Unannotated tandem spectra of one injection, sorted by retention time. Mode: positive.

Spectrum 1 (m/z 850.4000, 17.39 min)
mz = [579.123, 580.121, 581.119, 694.118, 695.197, 696.210, 697.315, 821.410];
rel_int = [29, 61, 28, 32, 100, 55, 17, 5];

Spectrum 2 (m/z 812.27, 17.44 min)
mz = [269.865, 316.982, 344.910, 382.931, 429.926, 468.066, 542.879, 697.099, 794.186];
rel_int = [7, 8, 23, 6, 84, 8, 100, 5, 12];

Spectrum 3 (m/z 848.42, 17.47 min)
mz = [579.056, 580.106, 597.032, 694.177, 695.110];
rel_int = [84, 36, 5, 100, 26];

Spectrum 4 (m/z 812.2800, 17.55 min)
mz = [269.997, 344.896, 429.976, 443.956, 468.084, 542.417, 543.037, 670.193, 697.558, 765.025, 794.189];
rel_int = [6, 13, 76, 9, 8, 17, 100, 5, 6, 8, 11];

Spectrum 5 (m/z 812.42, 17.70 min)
mz = [344.814, 359.125, 443.922, 542.656, 570.933, 608.517, 657.805, 691.724, 697.188, 702.503, 712.042, 743.353, 766.102, 794.490, 802.816, 807.564];
rel_int = [16, 17, 20, 100, 7, 11, 7, 7, 8, 11, 40, 16, 13, 37, 11, 8];

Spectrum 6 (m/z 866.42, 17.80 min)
mz = [597.144, 598.153, 712.227, 713.230, 723.348, 762.310, 817.171, 866.408];
rel_int = [92, 34, 100, 33, 7, 13, 4, 10];

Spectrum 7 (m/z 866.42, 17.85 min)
mz = [488.024, 597.155, 598.175, 711.361, 712.227, 713.225, 723.355, 724.291];
rel_int = [4, 100, 26, 4, 94, 33, 7, 5];

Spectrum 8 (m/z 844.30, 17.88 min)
mz = [396.994, 447.899, 481.903, 575.067, 602.180, 632.145, 717.234, 723.365, 740.912, 759.344, 760.689, 826.300];
rel_int = [6, 68, 12, 100, 7, 8, 8, 12, 9, 14, 7, 57];

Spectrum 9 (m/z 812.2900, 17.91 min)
mz = [359.250, 383.044, 389.005, 429.995, 443.745, 454.202, 463.799, 542.978, 558.665, 570.852, 583.723, 697.322, 780.948, 794.074, 810.281];
rel_int = [45, 39, 12, 96, 52, 20, 15, 100, 31, 60, 19, 37, 29, 66, 22];

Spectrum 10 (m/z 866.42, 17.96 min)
mz = [597.167, 598.144, 615.096, 712.228, 713.235, 723.290];
rel_int = [94, 25, 4, 100, 34, 10];

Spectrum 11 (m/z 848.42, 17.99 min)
mz = [484.135, 579.139, 580.131, 694.218, 695.213, 733.238];
rel_int = [4, 100, 18, 72, 21, 7];

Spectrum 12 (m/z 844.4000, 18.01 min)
mz = [264.149, 344.961, 448.001, 461.927, 575.084, 602.153, 627.008, 632.141, 711.347, 758.939, 815.150, 825.944];
rel_int = [8, 10, 34, 19, 100, 7, 21, 4, 9, 5, 5, 7];

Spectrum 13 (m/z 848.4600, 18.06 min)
mz = [484.073, 579.128, 580.149, 694.178, 695.192, 733.208];
rel_int = [4, 100, 26, 76, 27, 5];

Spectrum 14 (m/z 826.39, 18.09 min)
mz = [330.913, 359.021, 383.054, 443.928, 468.057, 557.034, 598.040, 610.220, 711.267, 808.209];
rel_int = [6, 16, 20, 68, 40, 100, 5, 7, 12, 58];

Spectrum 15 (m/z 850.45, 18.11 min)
mz = [579.191, 580.139, 581.138, 598.272, 694.219, 695.248, 696.221, 697.208, 734.129];
rel_int = [42, 64, 29, 4, 27, 100, 37, 11, 17];

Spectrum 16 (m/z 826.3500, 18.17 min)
mz = [358.948, 383.148, 444.000, 468.027, 556.966, 610.118, 627.955, 711.002, 740.910, 808.194];
rel_int = [27, 19, 75, 29, 100, 10, 6, 13, 7, 68];

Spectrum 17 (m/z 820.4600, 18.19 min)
mz = [462.058, 577.061, 666.223, 667.197, 708.082];
rel_int = [5, 6, 100, 28, 6];

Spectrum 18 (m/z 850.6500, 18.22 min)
mz = [394.796, 467.875, 469.920, 513.174, 579.076, 580.038, 581.317, 582.188, 694.058, 695.271, 696.202, 831.368, 848.691];
rel_int = [4, 7, 4, 11, 54, 43, 16, 12, 34, 98, 100, 28, 17];

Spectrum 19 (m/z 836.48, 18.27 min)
mz = [537.260, 593.149, 594.129, 682.167, 683.168, 747.261, 748.303];
rel_int = [5, 100, 27, 42, 15, 15, 7];

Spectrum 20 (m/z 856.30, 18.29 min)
mz = [397.069, 443.652, 459.997, 498.058, 568.973, 586.945, 610.097, 613.692, 701.238, 711.200, 723.128, 812.201, 820.096, 826.260, 838.191];
rel_int = [100, 4, 13, 24, 35, 5, 16, 5, 9, 4, 5, 12, 14, 26, 76];

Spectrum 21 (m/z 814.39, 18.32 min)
mz = [443.998, 456.060, 571.043, 707.184, 725.249, 796.194];
rel_int = [14, 48, 37, 4, 7, 100];

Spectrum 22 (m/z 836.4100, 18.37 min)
mz = [593.143, 594.105, 682.168, 683.159, 747.192];
rel_int = [100, 17, 36, 10, 15];

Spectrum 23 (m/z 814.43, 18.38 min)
mz = [443.927, 456.092, 571.075, 725.194, 796.212];
rel_int = [12, 41, 33, 7, 100];

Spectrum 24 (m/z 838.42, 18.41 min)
mz = [593.265, 594.190, 595.185, 682.307, 683.210, 684.228, 730.261, 748.291, 749.320];
rel_int = [45, 100, 31, 17, 66, 27, 6, 31, 12];

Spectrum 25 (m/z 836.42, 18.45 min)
mz = [593.145, 594.182, 682.177, 683.231, 747.156, 748.139];
rel_int = [100, 19, 47, 7, 12, 5];

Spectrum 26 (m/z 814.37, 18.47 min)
mz = [318.197, 443.902, 456.110, 570.999, 711.104, 724.783, 796.216];
rel_int = [7, 8, 43, 45, 6, 5, 100];

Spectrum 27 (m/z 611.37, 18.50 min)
mz = [537.373, 538.282, 551.320, 565.308, 567.273, 568.307];
rel_int = [21, 19, 4, 20, 100, 4];

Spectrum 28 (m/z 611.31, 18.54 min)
mz = [537.342, 538.322, 551.282, 565.313, 567.280, 579.186];
rel_int = [22, 16, 6, 20, 100, 4];

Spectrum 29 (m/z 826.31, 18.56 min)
mz = [358.944, 430.069, 444.054, 450.138, 468.084, 512.969, 556.959, 610.228, 627.875, 693.142, 711.150, 807.616, 808.223];
rel_int = [9, 12, 4, 19, 27, 6, 67, 12, 5, 7, 13, 5, 100];

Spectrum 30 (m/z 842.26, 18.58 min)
mz = [270.025, 330.961, 358.982, 383.014, 429.926, 441.946, 459.914, 484.011, 554.845, 572.819, 610.161, 823.561, 824.205];
rel_int = [12, 14, 80, 12, 6, 20, 20, 24, 100, 21, 4, 7, 40];

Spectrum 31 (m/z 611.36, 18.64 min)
mz = [537.368, 538.283, 551.231, 565.286, 567.266];
rel_int = [26, 16, 5, 21, 100];

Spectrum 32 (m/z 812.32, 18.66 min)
mz = [269.982, 330.882, 358.956, 429.905, 436.179, 453.969, 542.941, 697.129, 794.198];
rel_int = [13, 6, 40, 57, 8, 33, 100, 7, 19];

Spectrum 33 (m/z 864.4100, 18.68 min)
mz = [595.115, 608.946, 613.210, 708.064, 709.688, 710.304, 711.230, 724.166, 725.174, 846.093, 847.079];
rel_int = [4, 7, 5, 4, 5, 100, 28, 21, 4, 17, 5];

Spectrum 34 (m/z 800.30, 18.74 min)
mz = [330.937, 358.976, 442.074, 443.948, 556.952, 711.215, 782.141];
rel_int = [5, 30, 12, 97, 100, 4, 43];

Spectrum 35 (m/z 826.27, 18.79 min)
mz = [328.103, 359.029, 382.991, 429.833, 443.959, 468.027, 556.909, 571.071, 583.934, 595.900, 669.189, 670.283, 671.246, 692.927, 711.015, 741.418, 764.168, 765.709, 808.182];
rel_int = [8, 16, 22, 8, 33, 46, 9, 100, 5, 4, 6, 22, 49, 4, 21, 5, 6, 5, 78];

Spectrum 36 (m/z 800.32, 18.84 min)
mz = [331.125, 358.949, 442.053, 443.305, 443.981, 557.031, 584.143, 782.216];
rel_int = [7, 21, 18, 8, 100, 82, 4, 45];

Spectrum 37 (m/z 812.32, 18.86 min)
mz = [270.005, 330.980, 358.949, 429.905, 443.909, 454.062, 542.931, 794.224];
rel_int = [5, 5, 26, 8, 82, 8, 100, 15];

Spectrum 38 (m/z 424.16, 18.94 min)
mz = [356.232, 388.124, 392.086, 406.109];
rel_int = [10, 64, 100, 48];

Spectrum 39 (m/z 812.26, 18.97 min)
mz = [270.044, 330.872, 358.928, 430.012, 443.956, 454.062, 515.125, 542.216, 542.915, 556.992, 697.125, 794.218];
rel_int = [5, 10, 31, 11, 100, 7, 6, 5, 75, 31, 4, 15];

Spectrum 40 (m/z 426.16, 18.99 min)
mz = [388.156, 390.102, 394.087, 408.129];
rel_int = [16, 15, 100, 64];

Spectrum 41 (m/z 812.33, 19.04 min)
mz = [358.965, 429.901, 443.930, 453.990, 542.897, 556.951, 696.991, 794.118];
rel_int = [39, 8, 100, 6, 66, 75, 4, 18];

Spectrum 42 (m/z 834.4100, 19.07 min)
mz = [565.001, 605.246, 680.264, 681.226, 694.281, 695.300];
rel_int = [5, 4, 100, 39, 67, 20];

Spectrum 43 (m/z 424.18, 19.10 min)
mz = [227.843, 388.044, 392.068, 406.099];
rel_int = [4, 20, 100, 39];

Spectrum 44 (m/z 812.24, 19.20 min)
mz = [331.030, 358.987, 390.089, 429.952, 443.957, 515.259, 542.944, 556.823, 617.295, 765.004, 773.497];
rel_int = [16, 15, 14, 13, 100, 9, 62, 44, 7, 6, 8];

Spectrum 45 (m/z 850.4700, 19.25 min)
mz = [483.928, 537.124, 593.086, 594.125, 611.037, 695.266, 696.167, 697.330, 747.328, 748.348];
rel_int = [14, 5, 100, 26, 11, 8, 23, 9, 10, 5];

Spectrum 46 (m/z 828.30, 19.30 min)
mz = [358.970, 361.103, 385.007, 432.033, 444.860, 469.924, 520.165, 531.038, 557.003, 558.011, 558.963, 566.969, 571.043, 579.778, 596.087, 598.214, 629.430, 655.959, 666.500, 680.657, 692.517, 711.299, 712.058, 716.609, 809.479, 810.223];
rel_int = [16, 6, 8, 4, 8, 14, 8, 9, 31, 100, 35, 12, 28, 8, 5, 5, 11, 7, 7, 5, 6, 9, 14, 4, 28, 65];

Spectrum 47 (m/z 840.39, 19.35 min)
mz = [358.944, 397.155, 443.971, 482.096, 571.058, 598.062, 707.186, 725.177, 822.166];
rel_int = [9, 35, 47, 44, 100, 5, 8, 13, 74];

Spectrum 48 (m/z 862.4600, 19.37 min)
mz = [537.197, 593.172, 594.157, 708.264, 709.284, 747.286];
rel_int = [4, 100, 25, 65, 14, 7];

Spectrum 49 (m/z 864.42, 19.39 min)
mz = [593.219, 594.201, 595.212, 708.272, 709.259, 710.283, 748.375, 749.339];
rel_int = [44, 100, 27, 24, 78, 36, 15, 6];

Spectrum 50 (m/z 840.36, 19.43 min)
mz = [358.991, 397.103, 443.976, 482.038, 571.049, 598.073, 610.145, 627.886, 725.178, 822.172];
rel_int = [10, 26, 37, 49, 100, 6, 9, 5, 12, 87];

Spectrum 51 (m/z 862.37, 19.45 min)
mz = [537.210, 593.146, 594.167, 708.183, 709.220, 747.237];
rel_int = [5, 100, 18, 58, 23, 8];

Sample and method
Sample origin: Moorea bouillonii
MS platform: TEMPUS TOF
Study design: Crude extracts of four Moorea cyanobacterial strains were profiled by LC-MS/MS for molecular networking in GNPS. The data complement a comparative genomics study of tropical marine cyanobacteria biosynthetic gene clusters.
Sample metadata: material: cyanobacterial crude extract; strain: PNG; extract: dichloromethane:methanol 2:1
Data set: Comparative genomics - PNAS - Moorea
